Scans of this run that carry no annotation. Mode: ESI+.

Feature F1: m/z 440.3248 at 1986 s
98.9845   23, 105.0740   5, 109.1034   6, 113.1320   6, 124.0135   12, 141.1608   6, 142.0284   11, 152.1006   5, 155.0108   28, 156.0173   5, 173.0257   10, 183.8890   6, 198.0540   7, 215.9484   6, 226.2525   15, 241.2159   14, 242.2267   6, 244.2610   16, 266.2833   100, 267.2848   21, 268.2922   5, 284.2982   31, 285.2946   4, 286.3043   4, 303.1214   4, 370.8782   5, 376.3928   5, 380.3824   6, 422.4363   5, 438.1855   5

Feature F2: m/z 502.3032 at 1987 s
104.1082   8, 120.9663   18, 145.9972   8, 146.9801   3, 164.0078   6, 176.9920   7, 195.0033   16, 339.2892   34, 340.2940   8, 361.2690   3, 379.2820   6, 441.2361   19, 445.2689   30, 446.2701   5, 459.2486   100, 460.2512   21, 461.2500   7

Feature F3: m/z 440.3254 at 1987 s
98.9403   6, 98.9850   36, 99.0986   7, 107.9526   5, 109.1021   6, 112.1129   6, 124.0187   5, 124.9991   6, 132.1011   5, 142.0260   4, 155.0104   11, 155.1784   5, 156.0130   5, 168.0507   6, 173.0177   13, 226.2566   9, 241.2129   9, 242.2500   5, 244.2628   21, 266.2833   100, 267.2883   28, 268.2970   8, 275.1308   5, 275.2396   5, 284.2935   20, 285.2947   4, 287.2552   5, 316.1614   5, 343.3369   5, 364.2657   7, 365.2841   5, 380.3956   4, 381.3930   4, 421.2904   4, 437.2311   6, 438.1908   5

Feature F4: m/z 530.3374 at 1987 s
91.0566   5, 93.0706   5, 95.0857   11, 105.0695   5, 107.0855   6, 109.1016   8, 119.0843   8, 121.1013   8, 131.0874   5, 133.0992   11, 135.1169   8, 145.1008   4, 147.1164   6, 149.1341   6, 159.1161   4, 161.1349   5, 163.1115   3, 165.1210   3, 173.1318   3, 175.1459   4, 177.1636   5, 184.0757   6, 185.1300   3, 191.1761   4, 203.1782   6, 217.1947   3, 315.2636   3, 316.2697   3, 358.3092   5, 389.3046   100, 390.3066   29, 391.3095   5

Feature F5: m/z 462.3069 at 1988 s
97.0255   4, 120.9653   5, 135.9633   3, 136.1117   3, 145.9996   14, 161.0581   4, 164.9160   4, 165.0105   4, 176.9919   16, 177.9896   4, 295.1497   4, 338.2794   3, 338.3562   3, 339.2884   25, 340.2938   4, 371.3914   3, 401.2462   7, 417.2428   13, 419.2546   100, 419.3364   4, 419.7884   3, 420.2577   16, 435.2192   3

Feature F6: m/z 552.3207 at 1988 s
104.1082   12, 107.0893   7, 109.1000   15, 117.0698   7, 117.9604   13, 119.0827   7, 120.9661   100, 122.1074   7, 135.1138   7, 146.0007   7, 161.1312   7, 164.0075   85, 167.9809   20, 184.0715   18, 195.0036   20, 217.1947   7, 222.9635   8, 275.1176   7, 284.2574   7, 294.3101   7, 309.2148   8, 329.7770   9, 389.3047   78, 390.3105   14, 391.3050   10, 397.6638   9, 411.2852   49, 412.2903   10, 423.2291   7, 424.2286   7, 424.2975   8, 429.2878   10, 482.2677   14, 509.2658   64, 510.2640   23, 522.3563   9

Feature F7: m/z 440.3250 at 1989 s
98.9836   44, 99.1184   5, 109.0980   5, 112.1192   5, 116.0176   5, 124.0187   5, 125.0013   5, 125.1325   7, 125.9366   5, 142.0246   16, 143.0329   5, 155.0121   35, 155.1834   6, 169.1903   4, 173.0210   13, 179.8672   5, 185.0122   5, 220.9997   6, 226.2523   8, 227.2544   4, 241.2207   13, 244.2671   8, 261.1463   5, 266.2841   100, 267.2874   49, 268.2892   4, 284.2941   24, 285.2978   8, 286.3036   4, 299.1938   5, 301.3038   4, 364.2564   5, 365.2640   4, 380.3811   3, 422.4403   5, 437.2324   3

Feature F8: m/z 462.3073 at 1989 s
93.0698   4, 120.9669   10, 145.9985   22, 176.9928   21, 195.0072   4, 197.1634   4, 251.1744   4, 260.9792   4, 290.2780   5, 292.2978   4, 308.2820   4, 337.2718   3, 339.2873   28, 340.2843   14, 382.6983   4, 399.2311   3, 401.2420   22, 402.2379   6, 404.3643   4, 417.2396   11, 418.2330   4, 419.2524   100, 419.3893   4, 420.2579   43, 421.2469   6

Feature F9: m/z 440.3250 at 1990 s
98.9841   15, 124.0157   4, 142.0264   5, 155.0105   15, 173.0202   5, 226.2562   4, 241.2102   5, 266.2839   100, 267.2867   24, 284.2942   15, 285.2965   3, 299.2920   3, 364.2627   12, 380.3870   5, 397.2835   3

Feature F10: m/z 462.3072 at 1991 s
120.0580   4, 120.9647   22, 145.9988   38, 158.9658   5, 164.0090   3, 171.1031   4, 176.9917   27, 195.0035   4, 301.9169   3, 308.2996   3, 319.2694   3, 339.2859   21, 340.2885   18, 401.2409   17, 402.2447   8, 403.7769   3, 417.2382   22, 418.2389   9, 419.2537   100, 419.4302   4, 420.2544   29, 421.2566   16, 443.3196   5, 458.0874   3, 460.2729   3

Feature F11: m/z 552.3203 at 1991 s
93.0707   7, 95.0132   6, 104.0819   7, 104.1080   6, 107.0848   6, 117.9625   7, 120.9660   84, 123.1213   6, 146.9772   11, 164.0077   78, 167.9804   8, 168.0353   7, 173.1297   12, 184.0736   13, 185.1312   8, 195.0074   6, 213.0454   6, 225.1092   6, 240.0488   6, 276.9178   7, 292.2232   6, 296.2644   7, 325.8249   7, 349.9852   8, 389.3061   100, 390.3065   30, 411.2852   51, 412.2906   19, 423.2202   9, 482.2538   9, 482.2882   9, 484.2780   23, 485.2805   7, 491.2492   8, 509.2614   52, 510.2751   8

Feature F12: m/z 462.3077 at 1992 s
73.8768   4, 105.0699   3, 109.1001   3, 120.9669   11, 122.0823   5, 122.9692   4, 134.1013   4, 145.9975   13, 158.9838   3, 161.1288   3, 176.9919   24, 177.9967   5, 184.0735   7, 195.0013   4, 235.1243   3, 252.1112   3, 263.2486   4, 274.0668   4, 314.2555   3, 321.2761   3, 337.2812   6, 339.2863   18, 339.3737   3, 340.2892   11, 340.3303   3, 356.8209   3, 399.2290   3, 401.2390   18, 402.2369   3, 417.2360   30, 418.2380   10, 419.2524   100, 420.2551   31, 421.2578   8, 444.2850   3

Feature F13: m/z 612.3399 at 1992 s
96.0781   6, 104.1066   100, 105.1101   8, 115.0880   4, 121.1002   5, 138.0554   4, 156.1012   5, 158.9683   6, 187.1031   7, 198.9710   5, 206.0637   5, 223.1048   4, 226.9833   4, 262.0725   5, 262.0950   5, 264.2722   4, 270.9817   4, 292.9033   5, 302.2382   4, 319.1522   6, 324.6560   7, 339.2860   4, 352.0636   4, 420.3754   6, 423.2131   6, 441.2959   4, 445.2557   7, 463.2158   11, 464.2268   7, 485.2655   81, 486.2639   24, 487.1898   6, 487.2721   7, 544.3355   69, 545.3395   26, 546.3477   5

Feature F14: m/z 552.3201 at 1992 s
98.0151   10, 104.1089   19, 109.0959   9, 117.9594   10, 120.0872   10, 120.9653   87, 127.0771   9, 147.1133   10, 163.1515   8, 164.0092   67, 165.0169   8, 167.9795   14, 184.0726   24, 191.1715   8, 195.0045   14, 201.1672   23, 217.1948   10, 232.2160   10, 240.0943   12, 256.0026   9, 281.0121   11, 284.2542   9, 389.3044   100, 390.3085   40, 411.2920   60, 411.3627   9, 412.2875   15, 423.2249   14, 481.6850   9, 482.2642   21, 483.2600   11, 484.2750   23, 509.2641   73, 510.2637   18, 544.3426   13, 550.4266   8

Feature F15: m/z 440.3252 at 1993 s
98.9833   11, 155.0091   8, 226.2562   4, 266.2838   100, 267.2883   18, 268.2911   5, 284.2947   15, 285.3004   4, 364.2582   5

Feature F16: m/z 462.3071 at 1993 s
51.9561   4, 120.9672   26, 145.9976   25, 155.0077   5, 158.9608   4, 176.9925   38, 177.9941   9, 195.0091   5, 246.1834   4, 284.2911   4, 290.2824   5, 308.2888   4, 308.2968   4, 309.8130   4, 318.6977   5, 337.2725   11, 337.3879   5, 338.2736   4, 339.2901   35, 340.2886   10, 392.1880   5, 399.2236   12, 400.2303   4, 401.2445   11, 402.2341   3, 416.3333   5, 417.2374   63, 417.3116   7, 418.2357   7, 418.2713   7, 419.2534   100, 420.2595   20, 421.2552   11

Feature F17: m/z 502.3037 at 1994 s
104.1072   19, 120.9664   12, 145.9976   9, 146.9812   6, 164.0094   4, 176.9925   7, 195.0016   16, 339.2901   37, 340.2914   12, 361.2712   4, 379.2791   9, 380.2865   3, 441.2379   16, 445.2679   45, 446.2747   6, 459.2479   100, 460.2504   23, 461.2533   5

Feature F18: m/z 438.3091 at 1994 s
98.9848   5, 155.0105   7, 173.0188   3, 266.2843   100, 267.2873   22, 284.2957   20, 285.2945   8, 364.2615   8

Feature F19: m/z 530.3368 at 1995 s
95.0849   14, 96.0918   6, 98.9826   5, 104.1074   15, 105.0693   5, 107.0107   6, 107.0874   7, 119.0856   12, 121.1005   11, 131.1091   5, 135.1163   9, 145.1047   7, 147.1175   9, 149.1344   7, 151.1175   5, 161.1319   12, 164.1485   6, 175.1447   6, 177.1302   6, 184.0713   20, 195.0707   7, 203.1785   9, 204.1787   8, 205.1971   5, 215.9555   7, 216.0608   9, 271.9804   11, 339.3006   11, 363.0533   6, 389.3044   100, 390.3083   26, 391.3092   11, 463.2260   6, 475.1804   10, 485.2642   11, 503.1422   6

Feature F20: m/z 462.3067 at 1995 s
79.9911   7, 86.9407   6, 97.0256   6, 117.0564   6, 120.9657   15, 145.9993   25, 176.8113   6, 176.9913   71, 178.0023   16, 195.0029   21, 211.1576   7, 267.2831   6, 268.2819   6, 321.2723   5, 337.2704   19, 338.2748   11, 339.2857   32, 340.2818   7, 354.3091   6, 359.2096   6, 399.2310   16, 400.2356   7, 401.2423   9, 402.2424   11, 417.2379   65, 417.3359   7, 418.2470   30, 419.2519   100, 420.2566   27, 421.2742   4, 422.2811   6

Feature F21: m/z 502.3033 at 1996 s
104.1076   16, 120.9662   14, 145.9976   7, 146.9813   4, 164.0081   4, 176.9938   6, 195.0030   13, 339.2896   39, 340.2898   10, 361.2734   4, 379.2814   8, 441.2369   13, 445.2690   48, 446.2731   11, 459.2480   100, 460.2509   23, 461.2513   5

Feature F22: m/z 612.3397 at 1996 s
93.1005   4, 104.1070   97, 104.1346   6, 105.1092   5, 138.0577   4, 146.9819   8, 201.1221   4, 249.0741   4, 264.2621   6, 339.2898   5, 355.9800   4, 362.2870   5, 363.2791   4, 396.1429   5, 445.2621   4, 463.2251   5, 464.2289   8, 483.2482   4, 485.2640   91, 486.2677   44, 487.2696   10, 504.3275   3, 532.4684   5, 544.3369   100, 545.3402   24, 546.3407   5

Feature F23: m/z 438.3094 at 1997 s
155.0106   7, 266.2845   100, 267.2866   15, 284.2944   16, 364.2622   3

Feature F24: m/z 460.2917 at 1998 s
119.0854   5, 120.9668   15, 145.0180   4, 145.9976   10, 176.9925   100, 195.0045   14, 228.9433   4, 247.2387   4, 265.2389   4, 266.2812   5, 291.1602   5, 319.3083   4, 325.2974   3, 337.2714   13, 338.2799   4, 339.2831   9, 366.3967   4, 399.2274   8, 400.2357   6, 401.2471   10, 402.2401   3, 417.2367   89, 417.6850   3, 418.2430   16, 419.2519   25

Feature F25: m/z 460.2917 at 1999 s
77.9540   4, 97.0274   5, 97.9343   5, 120.0413   4, 120.9681   21, 145.9959   11, 148.0889   4, 149.0243   4, 158.9800   4, 167.0443   5, 175.1417   4, 176.9275   4, 176.9619   5, 176.9919   100, 177.9962   9, 179.0042   3, 194.9993   12, 204.0364   4, 237.0669   4, 256.1709   4, 266.2814   4, 334.2542   4, 337.2715   12, 339.2932   5, 399.2278   15, 400.2412   3, 401.2401   5, 413.1707   4, 417.2377   69, 418.2385   18, 419.2503   24, 420.2491   4, 443.4447   4

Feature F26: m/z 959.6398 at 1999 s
339.2874   17, 340.2935   4, 462.2986   14, 463.2988   4, 480.3087   100, 481.3118   23, 482.3600   25, 483.3637   8, 504.3370   4, 522.3546   48, 523.3620   16, 524.2744   5, 524.3618   4, 544.3351   5

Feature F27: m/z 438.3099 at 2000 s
155.0109   7, 266.2837   100, 267.2871   18, 284.2943   20, 285.2972   5, 364.2618   4

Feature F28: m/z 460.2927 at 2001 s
75.9900   3, 120.9677   13, 145.9967   10, 147.0013   3, 158.9805   3, 176.9921   83, 177.9959   7, 179.0005   3, 195.0016   16, 195.1500   4, 251.1615   4, 263.1610   3, 263.2337   3, 281.0716   4, 320.2252   3, 320.2607   3, 337.2730   8, 339.2900   8, 340.3004   3, 342.3095   4, 360.2837   4, 383.3203   3, 399.2273   9, 400.2465   3, 401.2395   4, 417.2368   100, 418.2431   14, 419.2551   6, 458.4552   3

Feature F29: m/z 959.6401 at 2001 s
104.1065   5, 339.2897   18, 462.2949   12, 480.3076   100, 481.3100   25, 482.3577   34, 483.3645   9, 502.2805   4, 504.3421   4, 522.3539   79, 523.3557   23, 524.2695   5, 524.3618   6, 544.3353   9, 545.3403   4

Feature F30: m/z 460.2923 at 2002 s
117.0906   4, 120.9663   21, 145.9968   28, 176.9925   100, 177.9952   7, 178.9881   4, 195.0034   30, 196.0147   4, 212.2343   5, 220.0311   7, 249.0989   4, 251.1647   4, 268.2977   4, 308.3305   4, 337.2747   17, 338.2643   4, 339.2866   7, 366.4066   9, 367.4360   4, 373.2284   4, 399.2304   13, 399.4534   3, 417.2369   98, 418.2360   15, 419.2483   6, 458.4442   3, 460.2862   3

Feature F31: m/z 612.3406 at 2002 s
77.9733   3, 86.9832   4, 101.0355   3, 101.0615   4, 104.1069   100, 105.1101   13, 106.1116   3, 146.9835   8, 161.9877   3, 177.0914   3, 186.0765   3, 262.0914   4, 339.3062   3, 463.2193   12, 464.2188   9, 482.2594   3, 485.2636   80, 486.2696   27, 487.2741   10, 544.0031   3, 544.3356   75, 545.3399   24, 546.3389   5

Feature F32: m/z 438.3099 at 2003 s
142.0258   3, 155.0105   9, 266.2837   100, 267.2864   22, 284.2948   20, 285.2974   5, 364.2600   4

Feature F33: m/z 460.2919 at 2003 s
98.0976   4, 120.9665   17, 133.0991   4, 145.9984   17, 147.0013   4, 158.9856   3, 176.9923   100, 177.9964   14, 178.9957   3, 184.0937   5, 188.0776   5, 195.0029   44, 195.1306   4, 197.0153   4, 212.2350   3, 217.1124   4, 228.9822   4, 263.2332   5, 308.3106   4, 319.2760   4, 323.2171   4, 337.2790   12, 338.2769   3, 366.4065   3, 367.4042   5, 399.2267   10, 401.2422   4, 411.1484   5, 417.2363   99, 417.3432   4, 418.2379   22, 419.2561   7, 458.4887   4

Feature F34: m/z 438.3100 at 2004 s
142.0263   4, 155.0101   8, 266.2844   100, 267.2877   22, 284.2945   23, 285.2981   5, 364.2613   4

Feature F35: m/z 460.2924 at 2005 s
76.0819   4, 91.0572   3, 120.9666   18, 145.9983   8, 158.9806   11, 164.0089   3, 176.9930   100, 195.0024   18, 212.2381   5, 267.2882   4, 337.2716   18, 338.2769   6, 366.4120   7, 399.2257   9, 400.2295   5, 417.1581   6, 417.2361   90, 418.2390   19, 419.2515   6, 458.4704   10, 460.2888   5

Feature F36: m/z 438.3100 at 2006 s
155.0113   6, 266.2844   100, 267.2877   20, 284.2950   19, 285.2986   4, 364.2615   6

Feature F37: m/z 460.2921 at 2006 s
120.9665   25, 145.9957   12, 176.9918   100, 177.9971   5, 195.0053   7, 337.2719   13, 366.4095   8, 399.2278   13, 417.2375   86, 418.2385   14, 419.2445   4, 445.3054   3, 458.4721   3

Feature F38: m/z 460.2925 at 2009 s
120.9675   23, 145.9978   11, 158.9826   5, 176.9923   100, 177.9974   6, 195.0038   14, 212.2321   4, 319.2581   4, 337.2710   13, 366.4041   8, 399.2237   12, 417.2367   94, 418.2393   15, 419.2465   4, 458.4751   4

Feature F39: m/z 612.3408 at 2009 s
104.1070   100, 105.1098   12, 146.9831   4, 262.0742   3, 339.2829   4, 441.2254   5, 463.2191   12, 464.2216   4, 482.2631   4, 485.2635   83, 486.2667   24, 487.2775   6, 544.3383   53, 545.3395   20, 546.3403   4

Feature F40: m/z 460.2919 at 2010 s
120.9646   23, 145.9965   13, 176.9923   100, 177.9955   5, 195.0019   21, 212.2356   5, 337.2715   11, 338.2685   4, 366.4066   5, 399.2293   9, 417.2380   94, 418.2402   21, 458.4721   8

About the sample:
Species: Homo sapiens
MS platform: maXis
Method: maXis instrument, HPLC
Clinical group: cystic fibrosis
Material: sputum
Dataset: CF sputum HPLC CF v non-CF maxis
